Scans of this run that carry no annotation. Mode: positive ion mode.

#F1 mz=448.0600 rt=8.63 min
strong (>30%): 339.9903 355.0137 366.9772
medium (5-30%): 320.0444 340.9936 367.9807 399.0035
weak (<5%): 356.0172

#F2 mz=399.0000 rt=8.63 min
strong (>30%): 339.9904 366.9774
medium (5-30%): 320.0445 324.9666 340.9938 355.0138
weak (<5%): 367.9806

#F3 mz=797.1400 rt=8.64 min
strong (>30%): 453.0118
medium (5-30%): 267.0626 367.1157 392.9908 454.0149
weak (<5%): 385.0091

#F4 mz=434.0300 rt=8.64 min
strong (>30%): 341.9875 342.9910 357.0110 368.9746
medium (5-30%): 322.0419 343.9848 358.0142 359.0085 369.9779 370.9723
weak (<5%): 340.9794

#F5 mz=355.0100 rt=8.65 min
strong (>30%): 339.9904 355.0139
medium (5-30%): 320.0447 340.9932

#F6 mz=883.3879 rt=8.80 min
strong (>30%): 334.2049 352.2158 662.2969
medium (5-30%): 126.0554 158.0134 200.0920 218.1034 237.0078 335.2098 354.0603 362.2025 380.2141 394.2329 795.9184

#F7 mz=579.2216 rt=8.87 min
strong (>30%): 543.2014
medium (5-30%): 243.1014 246.0887 271.0968 272.1042 431.1467 443.1914 457.1655 461.1597 462.1647 471.1801 472.1884 490.1632 544.2054

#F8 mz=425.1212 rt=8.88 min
strong (>30%): 219.0663 227.0705 249.0522 397.1285 425.1201
medium (5-30%): 81.0703 139.0365 149.0602 227.0920 250.0546 309.0722 337.1061 381.1360 398.1303

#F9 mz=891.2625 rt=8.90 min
strong (>30%): 313.0467
medium (5-30%): 314.0478 601.2043 602.2071

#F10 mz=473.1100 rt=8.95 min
strong (>30%): 277.0016 295.0120 361.0598 379.0705 427.1070
medium (5-30%): 177.0436 195.0540 227.0711 258.9912 343.0490 362.0648 428.1089 445.1183
weak (<5%): 315.0551

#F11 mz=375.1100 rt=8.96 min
strong (>30%): 360.0843 375.1077
weak (<5%): 81.0699 107.8997 203.0252 219.1331 270.0831 272.0891 276.1957 359.0781

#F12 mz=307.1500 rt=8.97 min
strong (>30%): 289.1433 307.1540
medium (5-30%): 175.0391 187.0385 271.1321 290.1482
weak (<5%): 111.0440 193.0498 205.0504

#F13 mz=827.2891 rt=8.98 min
strong (>30%): 411.1417 439.1365
medium (5-30%): 83.0493 207.0994 225.0158 238.9952 254.0184 255.0262 412.1449 440.1399
weak (<5%): 339.0845

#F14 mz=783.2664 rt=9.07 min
strong (>30%): 439.1365
medium (5-30%): 83.0493 207.0988 238.9953 254.0188 255.0263 440.1404
weak (<5%): 339.0849

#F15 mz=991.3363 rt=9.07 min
strong (>30%): 439.1366
medium (5-30%): 83.0493 238.9951 254.0186 255.0262 440.1400
weak (<5%): 207.0991 339.0847

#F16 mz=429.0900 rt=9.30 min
strong (>30%): 175.0279 329.0330 383.0800 401.0915
medium (5-30%): 56.9653 84.9597 157.0173 193.0387 199.0755 227.0710 301.0374 319.0491 347.0438 365.0688

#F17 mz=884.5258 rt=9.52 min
strong (>30%): 58.0656 275.1387 360.1920 445.2448
medium (5-30%): 332.1967 361.1956 446.2479 544.3130

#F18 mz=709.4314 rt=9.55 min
strong (>30%): 273.2210 301.2156
medium (5-30%): 189.1274 259.2054 302.2191 319.2265
weak (<5%): 205.1589

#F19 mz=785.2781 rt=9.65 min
strong (>30%): 441.1523
medium (5-30%): 184.0734 238.9951 254.0184 255.0260 442.1555

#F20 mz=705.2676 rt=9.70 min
strong (>30%): 327.1226 361.1413 367.1156
medium (5-30%): 320.0659 335.0888 362.1451 368.1192

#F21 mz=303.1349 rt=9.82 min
strong (>30%): 157.0626 303.1349

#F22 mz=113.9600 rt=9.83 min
strong (>30%): 71.0294
medium (5-30%): 55.9348 62.0242 71.9297 72.9374 80.0346 90.0009 90.9479 91.0009 96.0809 99.0062 100.0061
weak (<5%): 60.0449 100.0244

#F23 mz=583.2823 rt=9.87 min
strong (>30%): 303.1350
medium (5-30%): 157.0625 304.1390
weak (<5%): 404.9586

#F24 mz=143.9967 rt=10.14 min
strong (>30%): 79.0181 84.9598 88.0233 121.9662 122.0193
medium (5-30%): 56.9653 62.9295 70.0129 102.9703 116.9720
weak (<5%): 85.0398 120.9809

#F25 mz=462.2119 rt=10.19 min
strong (>30%): 231.0290 233.0446
medium (5-30%): 85.0649 227.0706 228.0742 234.0489 299.0914 317.1022
weak (<5%): 67.0547

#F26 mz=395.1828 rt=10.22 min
strong (>30%): 395.1838
medium (5-30%): 93.0699 103.0615 110.0448 112.0757 204.0399 253.0851 261.1523

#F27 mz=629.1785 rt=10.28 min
strong (>30%): 254.0185 307.0959 329.0782
medium (5-30%): 238.9951 255.0243 323.0887

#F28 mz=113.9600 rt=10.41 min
strong (>30%): 71.0294
medium (5-30%): 55.9350 72.9374 80.0346 90.0007 90.9477 91.0009 96.0807 99.0061 100.0059
weak (<5%): 62.0242 100.0243

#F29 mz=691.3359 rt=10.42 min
strong (>30%): 253.0382 271.0492 283.0481 297.0659 301.0593 315.1990 333.2099 427.2505 493.2625 541.2844
medium (5-30%): 98.9753 245.0338 511.2677 559.2975

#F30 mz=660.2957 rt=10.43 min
strong (>30%): 354.0400
medium (5-30%): 266.9952 268.0021 310.0130 311.0189 355.0440 372.0504

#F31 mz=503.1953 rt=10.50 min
strong (>30%): 221.0124 239.0228 503.1956
medium (5-30%): 151.0754 222.0198 240.0304 321.1000 351.1136 488.1764
weak (<5%): 84.9598 203.1062 227.0715 279.0529 473.1486

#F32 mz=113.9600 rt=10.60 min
strong (>30%): 71.0294
medium (5-30%): 55.9349 71.9296 72.9374 80.0346 90.0008 90.9478 91.0010 96.0809 99.0062 100.0058

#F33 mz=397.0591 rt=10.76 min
strong (>30%): 253.0859 357.1099
medium (5-30%): 179.0344 210.0676 225.0915 254.0898
weak (<5%): 89.0599 153.0185 323.0911

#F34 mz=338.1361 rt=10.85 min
strong (>30%): 307.0862 338.1364
medium (5-30%): 105.0335 306.0835 308.0888 319.1235 322.1099
weak (<5%): 106.0367 151.1118 304.0997

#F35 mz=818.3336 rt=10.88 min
strong (>30%): 83.0493 327.1226 409.1260
medium (5-30%): 227.0705 281.1160 349.1048 410.1295 432.2016
weak (<5%): 84.0525 245.0818 328.1262

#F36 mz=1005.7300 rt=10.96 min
strong (>30%): 513.3561 514.3588 516.2847
medium (5-30%): 515.3631

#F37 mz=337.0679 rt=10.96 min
strong (>30%): 337.0683
weak (<5%): 306.0837 307.0859

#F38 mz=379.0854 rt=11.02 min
strong (>30%): 84.9598 337.0683 379.0857
medium (5-30%): 56.9653 102.9703 237.0438 254.0992 338.0717 353.1062

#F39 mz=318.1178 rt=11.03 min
strong (>30%): 285.0656 318.1182
medium (5-30%): 286.0676 300.2681
weak (<5%): 69.0704 95.0855 109.1013 283.0582 284.0629 307.1918

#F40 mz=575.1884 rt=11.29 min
strong (>30%): 299.0886 575.1898
medium (5-30%): 186.0285 251.1786 490.1238
weak (<5%): 129.8712 196.1475 202.8202 313.2733 394.3097 409.1696 421.3462 475.1003 563.6006

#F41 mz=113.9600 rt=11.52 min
strong (>30%): 71.0294
medium (5-30%): 55.9350 71.9296 72.9374 80.0346 90.0008 90.9477 91.0009 99.0060 100.0061
weak (<5%): 62.0244 96.0808

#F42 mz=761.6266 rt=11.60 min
strong (>30%): 184.0734 761.6271
weak (<5%): 86.0964 185.0770

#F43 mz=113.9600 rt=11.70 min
strong (>30%): 71.0294
medium (5-30%): 72.9374 80.0346 90.0007 90.9476 91.0009 96.0810 99.0060 100.0057
weak (<5%): 55.9348 100.0244

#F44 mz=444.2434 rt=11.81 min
strong (>30%): 362.1906
medium (5-30%): 324.1396 344.1813 347.1666 363.1943 365.1773
weak (<5%): 194.0027

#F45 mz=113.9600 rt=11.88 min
strong (>30%): 71.0294
medium (5-30%): 71.9296 72.9374 80.0346 90.0008 90.9479 91.0009 99.0060 100.0060
weak (<5%): 62.0241

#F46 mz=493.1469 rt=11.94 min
strong (>30%): 325.1041 357.1299
medium (5-30%): 77.0130 90.9766 101.0710 102.0404 159.0059 166.8145 205.0131 326.1085 358.1330 472.7932

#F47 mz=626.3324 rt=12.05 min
strong (>30%): 229.0862 247.0962 326.1020 338.1022
medium (5-30%): 211.0761 230.0896 308.0926 320.0897 391.2656 409.2756 506.2917 536.3008

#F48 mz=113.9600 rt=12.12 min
strong (>30%): 71.0294
medium (5-30%): 71.9296 72.9374 80.0345 90.0008 90.9479 91.0009 99.0061 100.0058
weak (<5%): 55.9349 62.0243

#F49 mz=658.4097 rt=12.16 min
strong (>30%): 182.1906 332.2584
medium (5-30%): 105.0333 168.1749 208.2062 226.2161 229.0863 333.2614

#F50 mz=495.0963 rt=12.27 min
strong (>30%): 341.0110 357.0056 385.0001
medium (5-30%): 128.0583 226.1220 282.1850 358.0119 371.9930 372.9994 375.0173 375.9875 386.0067

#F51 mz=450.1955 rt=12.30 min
strong (>30%): 343.1219 409.1688 427.1796
medium (5-30%): 241.0387 325.1112 355.1222 361.1343 403.1659 410.1726 428.1826
weak (<5%): 239.0228 344.1252 404.1719

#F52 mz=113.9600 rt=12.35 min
strong (>30%): 71.0294
medium (5-30%): 71.9296 72.9374 80.0345 90.0008 90.9477 91.0008 99.0061 100.0058
weak (<5%): 62.0243 113.9636

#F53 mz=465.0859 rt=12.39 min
strong (>30%): 69.0702 284.0127 312.0068 346.0137 355.9981 374.0085
medium (5-30%): 210.0683 221.0599 287.0001 297.9926 305.0114 328.0025 333.0073 357.0020

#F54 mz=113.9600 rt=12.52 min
strong (>30%): 71.0294
medium (5-30%): 55.9350 62.0241 71.9296 72.9374 80.0345 90.0008 90.9477 91.0008 99.0060 100.0059
weak (<5%): 113.9638

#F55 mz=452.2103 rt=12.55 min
strong (>30%): 411.1841 429.1950
medium (5-30%): 327.1260 345.1376 430.1988 447.2060
weak (<5%): 412.1866

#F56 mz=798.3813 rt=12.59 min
strong (>30%): 184.0734 426.1678
medium (5-30%): 369.0786 395.2181 427.1643 445.1679
weak (<5%): 86.0967 587.9828

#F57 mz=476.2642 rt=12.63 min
strong (>30%): 236.9929 330.1101 368.1614 369.1691 399.1803 427.1644 445.1751
medium (5-30%): 326.1147 331.1159 337.1426 343.1193 357.1351 400.1838 409.1531

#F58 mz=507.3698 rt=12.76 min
strong (>30%): 198.1277 256.1340 266.1890 312.1950 338.1864 406.2491
medium (5-30%): 69.0702 270.1240 326.1859 334.2529 339.1920 384.1932 407.2529 439.2457

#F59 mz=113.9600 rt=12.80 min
strong (>30%): 71.0294 72.9374
medium (5-30%): 55.9349 71.9296 80.0345 90.0007 90.9478 91.0009 99.0059 100.0061
weak (<5%): 62.0242 100.0243 113.9638

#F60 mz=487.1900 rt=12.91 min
strong (>30%): 427.1644
medium (5-30%): 89.0597 220.9980 428.1666
weak (<5%): 427.1095

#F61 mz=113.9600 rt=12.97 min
strong (>30%): 71.0294
medium (5-30%): 71.9297 72.9374 80.0345 90.0008 90.9477 91.0009 99.0061 100.0059
weak (<5%): 55.9350 100.0245 113.9638

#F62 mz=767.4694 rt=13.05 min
strong (>30%): 439.2091
medium (5-30%): 184.0734 351.2504 440.2120

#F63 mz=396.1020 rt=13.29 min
strong (>30%): 335.0726 350.0966
medium (5-30%): 279.1377 310.0644 317.0624 336.0764 351.1001
weak (<5%): 295.0404 318.0691

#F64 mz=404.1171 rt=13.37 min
strong (>30%): 319.1008 335.0957 337.1110 353.1071 355.1221
medium (5-30%): 56.9655 83.0497 299.0579 313.0387 317.0732 338.1134 356.1279 363.0912 381.1027

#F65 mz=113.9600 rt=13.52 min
strong (>30%): 71.0294
medium (5-30%): 71.9295 72.9374 80.0346 90.0009 90.9478 91.0009 99.0061 100.0057
weak (<5%): 55.9349 96.0809

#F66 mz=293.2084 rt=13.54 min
strong (>30%): 293.2084
medium (5-30%): 278.0560
weak (<5%): 56.9669 81.0150 115.9648 215.1788 229.9589 252.1832 278.1443

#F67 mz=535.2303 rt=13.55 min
strong (>30%): 351.1593 382.1779 413.1964
medium (5-30%): 352.1624 367.1569 381.1710 383.1812 414.2004
weak (<5%): 535.2261

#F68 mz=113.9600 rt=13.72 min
strong (>30%): 71.0294
medium (5-30%): 71.9296 72.9374 80.0345 90.0007 90.9477 91.0008 99.0061 100.0059
weak (<5%): 55.9349 62.0241

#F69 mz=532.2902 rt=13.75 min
strong (>30%): 384.1934 415.2119
medium (5-30%): 328.1300 342.1467 346.1407 353.1762 359.1496 369.1682 373.1653 385.2000 400.1873 416.2151
weak (<5%): 331.1177 338.1503

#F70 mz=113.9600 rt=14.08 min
strong (>30%): 71.0294
medium (5-30%): 62.0242 71.9296 72.9374 80.0346 90.0007 90.9478 91.0008 99.0061 100.0058
weak (<5%): 113.9637

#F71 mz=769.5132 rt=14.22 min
strong (>30%): 326.2088 400.2825
medium (5-30%): 184.0733 201.1124 298.1776 312.1926 314.2080 327.2122 382.2720 401.2859
weak (<5%): 160.0732 274.1782 285.2061

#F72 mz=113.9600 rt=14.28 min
strong (>30%): 71.0294 90.0008
medium (5-30%): 71.9296 72.9374 80.0345 90.9476 91.0008 99.0061 100.0059
weak (<5%): 62.0241

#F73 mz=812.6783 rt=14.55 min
strong (>30%): 184.0734
medium (5-30%): 86.0965 124.9999 185.0770

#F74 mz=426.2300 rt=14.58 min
strong (>30%): 69.0702 70.0736 154.0235 180.0390 181.0413 282.0846 283.0881 300.0959 301.0983
medium (5-30%): 147.0803 148.0840 153.0185 179.0340 284.0908

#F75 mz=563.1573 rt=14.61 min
strong (>30%): 476.1281
medium (5-30%): 477.1344 481.1337
weak (<5%): 329.1221 407.0574 461.1044

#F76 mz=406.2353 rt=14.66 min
strong (>30%): 406.2357
medium (5-30%): 184.0732 233.0809 275.1275 276.1315 317.1385 318.1419 349.1652
weak (<5%): 86.0967 219.0656 234.0845 264.2675 313.2053 350.1683

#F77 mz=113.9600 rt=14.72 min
strong (>30%): 71.0294 90.0008
medium (5-30%): 71.9295 72.9374 80.0346 90.9476 91.0008 99.0060 100.0059 100.0241

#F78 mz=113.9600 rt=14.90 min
strong (>30%): 71.0294 90.0008
medium (5-30%): 62.0242 71.9296 72.9374 80.0346 90.9475 91.0008 99.0061 100.0059

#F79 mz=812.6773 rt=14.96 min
strong (>30%): 184.0733
medium (5-30%): 86.0965 185.0768
weak (<5%): 124.9999

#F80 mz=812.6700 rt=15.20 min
strong (>30%): 184.0734
medium (5-30%): 86.0965 185.0769
weak (<5%): 124.9999

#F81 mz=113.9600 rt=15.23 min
strong (>30%): 71.0294
medium (5-30%): 71.9295 72.9374 80.0345 90.0007 90.9477 91.0008 99.0059 100.0058

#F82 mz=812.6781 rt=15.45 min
strong (>30%): 184.0734
medium (5-30%): 86.0965 185.0771
weak (<5%): 124.9998

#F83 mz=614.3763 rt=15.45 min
strong (>30%): 377.2676 378.2723
medium (5-30%): 227.2008 359.2560 360.2596 379.2765 614.3763

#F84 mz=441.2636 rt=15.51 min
strong (>30%): 275.1279 317.1382
medium (5-30%): 233.0811 318.1423

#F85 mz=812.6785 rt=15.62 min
strong (>30%): 184.0734
medium (5-30%): 86.0965 185.0769
weak (<5%): 124.9999

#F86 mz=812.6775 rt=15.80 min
strong (>30%): 184.0734
medium (5-30%): 86.0965 124.9999 185.0770

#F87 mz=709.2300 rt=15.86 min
strong (>30%): 283.0973 327.1227 343.1194
medium (5-30%): 105.0335 253.0500 269.0812 279.0656 284.0997 297.0768 311.0918 315.1227 344.1187 365.0992 395.1110

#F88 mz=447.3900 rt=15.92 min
strong (>30%): 374.3058
medium (5-30%): 248.2015 276.1953 290.2461 318.2422 346.3108 348.2782 348.3264 375.3091 447.3951

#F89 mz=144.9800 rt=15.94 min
strong (>30%): 121.9662
medium (5-30%): 62.9295 84.9598 85.0398 103.9555

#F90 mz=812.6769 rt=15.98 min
strong (>30%): 184.0734
medium (5-30%): 86.0965 124.9999 185.0770

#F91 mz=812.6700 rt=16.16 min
strong (>30%): 184.0734
medium (5-30%): 86.0965 124.9998 185.0769

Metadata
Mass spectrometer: Q-Exactive plus
Material: NIH standard mixture
Dose: concentration level 1
Method: MS1 resolution 35K, TOP4
Run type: standard
Data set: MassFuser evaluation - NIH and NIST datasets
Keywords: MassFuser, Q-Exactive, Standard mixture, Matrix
